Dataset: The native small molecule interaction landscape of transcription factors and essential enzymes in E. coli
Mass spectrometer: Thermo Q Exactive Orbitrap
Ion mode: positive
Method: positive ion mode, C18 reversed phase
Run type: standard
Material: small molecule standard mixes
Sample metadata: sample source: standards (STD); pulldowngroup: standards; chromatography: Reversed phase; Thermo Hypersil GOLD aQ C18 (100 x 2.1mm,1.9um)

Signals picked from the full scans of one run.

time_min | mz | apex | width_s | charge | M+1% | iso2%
4.44 | 310.202 | 7.2e4 | 7 | - | - | -
4.44 | 255.196 | 5.9e4 | 38 | - | - | -
4.44 | 211.206 | 4.6e4 | 28 | - | - | -
4.44 | 363.253 | 4.5e4 | 70 | - | - | -
4.44 | 239.072 | 4.3e4 | 7 | - | - | -
4.44 | 257.212 | 3.4e4 | 7 | - | - | -
4.44 | 385.168 | 3.4e4 | 14 | - | - | -
4.44 | 417.140 | 3.2e4 | 12 | - | - | -
4.44 | 289.180 | 2.9e4 | 13 | - | - | -
4.44 | 200.238 | 2.7e4 | 8 | - | - | -
4.44 | 274.852 | 2.7e4 | 12 | - | - | -
4.45 | 259.191 | 2.7e5 | 6 | - | - | -
4.45 | 221.190 | 9.8e4 | 14 | - | - | -
4.45 | 657.258 | 7.4e4 | 6 | - | - | -
4.45 | 367.157 | 5.1e4 | 20 | - | - | -
4.47 | 263.094 | 2.8e5 | 6 | - | - | -
4.47 | 306.291 | 2.1e5 | 7 | - | - | -
4.47 | 319.079 | 1.7e5 | 4 | - | - | -
4.47 | 277.217 | 1.6e5 | 21 | - | - | -
4.47 | 620.365 | 1.4e5 | 14 | - | - | -
4.47 | 277.110 | 1.3e5 | 10 | - | - | -
4.47 | 430.889 | 9.5e4 | 4 | - | - | -
4.47 | 325.238 | 9.3e4 | 38 | - | - | -
4.47 | 245.084 | 7.2e4 | 4 | - | - | -
4.47 | 397.167 | 6.8e4 | 21 | - | - | -
4.47 | 216.233 | 6.5e4 | 6 | - | - | -
4.47 | 603.338 | 5.4e4 | 4 | - | - | -
4.47 | 249.079 | 4.7e4 | 4 | - | - | -
4.47 | 229.086 | 3.7e4 | 4 | - | - | -
4.49 | 463.215 | 2.9e5 | 4 | 1 | 27 | -
4.49 | 509.221 | 2.2e5 | 6 | - | - | -
4.49 | 431.278 | 1.7e5 | 4 | 1 | 36 | -
4.49 | 337.075 | 6.7e4 | 14 | - | - | -
4.49 | 392.288 | 5.8e4 | 100 | - | - | -
4.49 | 370.239 | 4.5e4 | 5 | - | - | -
4.49 | 322.953 | 2.7e4 | 7 | - | - | -
4.51 | 359.242 | 2.6e5 | 5 | - | - | -
4.51 | 223.064 | 2.5e5 | 13 | - | - | -
4.51 | 345.228 | 2.4e5 | 5 | - | - | -
4.51 | 604.370 | 1.4e5 | 5 | - | - | -
4.51 | 314.175 | 1.2e5 | 4 | - | - | -
4.51 | 417.346 | 9.8e4 | 4 | - | - | -
4.51 | 225.043 | 9.5e4 | 15 | - | - | -
4.51 | 307.227 | 6.7e4 | 47 | - | - | -
4.51 | 295.928 | 5.9e4 | 46 | - | - | -
4.51 | 241.038 | 4.6e4 | 8 | - | - | -
4.51 | 227.022 | 4.2e4 | 8 | - | - | -
4.51 | 299.295 | 2.7e4 | 10 | - | - | -
4.53 | 227.070 | 1.3e5 | 5 | - | - | -
4.53 | 443.184 | 1.0e5 | 4 | - | - | -
4.53 | 334.141 | 6.8e4 | 5 | - | - | -
4.53 | 349.237 | 5.1e4 | 35 | - | - | -
4.54 | 327.078 | 1.4e5 | 4 | - | - | -
4.54 | 221.117 | 1.3e5 | 8 | - | - | -
4.54 | 263.164 | 6.0e4 | 15 | - | - | -
4.54 | 317.173 | 3.8e4 | 16 | - | - | -
4.54 | 259.169 | 3.2e4 | 5 | - | - | -
4.56 | 277.180 | 3.3e5 | 6 | 1 | 21 | -
4.56 | 224.128 | 2.7e5 | 160 | 1 | 16 | -
4.56 | 359.151 | 2.6e5 | 8 | - | - | -
4.56 | 255.232 | 2.5e5 | 9 | 1 | 19 | 55
4.56 | 203.107 | 2.2e5 | 6 | - | - | -
4.56 | 161.096 | 1.8e5 | 6 | - | - | -
4.56 | 251.201 | 1.6e5 | 28 | - | - | -
4.56 | 223.206 | 1.5e5 | 9 | - | - | -
4.56 | 333.115 | 1.0e5 | 5 | - | - | -
4.56 | 269.211 | 1.0e5 | 54 | - | - | -
4.56 | 233.190 | 9.5e4 | 15 | - | - | -
4.56 | 341.141 | 9.4e4 | 13 | - | - | -
4.56 | 203.143 | 8.4e4 | 12 | - | - | -
4.56 | 299.162 | 7.7e4 | 5 | - | - | -
4.56 | 205.195 | 7.1e4 | 8 | - | - | -
4.56 | 239.201 | 6.0e4 | 134 | - | - | -
4.56 | 347.258 | 4.4e4 | 70 | - | - | -
4.56 | 451.268 | 3.9e4 | 32 | - | - | -
4.56 | 327.202 | 3.9e4 | 66 | - | - | -
4.56 | 399.274 | 3.7e4 | 19 | - | - | -
4.56 | 308.900 | 3.4e4 | 44 | - | - | -
4.58 | 293.211 | 3.5e5 | 7 | 1 | 19 | -
4.58 | 161.132 | 3.1e5 | 5 | - | - | -
4.58 | 375.289 | 3.0e5 | 4 | - | - | -
4.58 | 477.252 | 2.7e5 | 4 | - | - | -
4.58 | 247.169 | 2.7e5 | 5 | - | - | -
4.58 | 483.196 | 2.3e5 | 4 | - | - | -
4.58 | 243.211 | 2.2e5 | 4 | - | - | -
4.58 | 295.227 | 2.0e5 | 27 | 1 | 20 | 24
4.58 | 488.222 | 2.0e5 | 4 | - | - | -
4.58 | 215.179 | 1.8e5 | 4 | - | - | -
4.58 | 175.148 | 1.7e5 | 5 | - | - | -
4.58 | 265.216 | 1.6e5 | 21 | 1 | 20 | -
4.58 | 289.216 | 1.6e5 | 6 | - | - | -
4.58 | 449.257 | 1.6e5 | 4 | - | - | -
4.58 | 451.215 | 1.6e5 | 4 | - | - | -
4.58 | 301.216 | 1.4e5 | 5 | - | - | -
4.58 | 189.164 | 1.3e5 | 5 | - | - | -
4.58 | 229.195 | 1.3e5 | 4 | - | - | -
4.58 | 525.233 | 1.2e5 | 4 | - | - | -
4.58 | 261.185 | 1.2e5 | 5 | - | - | -
4.58 | 296.222 | 1.2e5 | 5 | - | - | -
4.58 | 203.179 | 1.1e5 | 6 | - | - | -
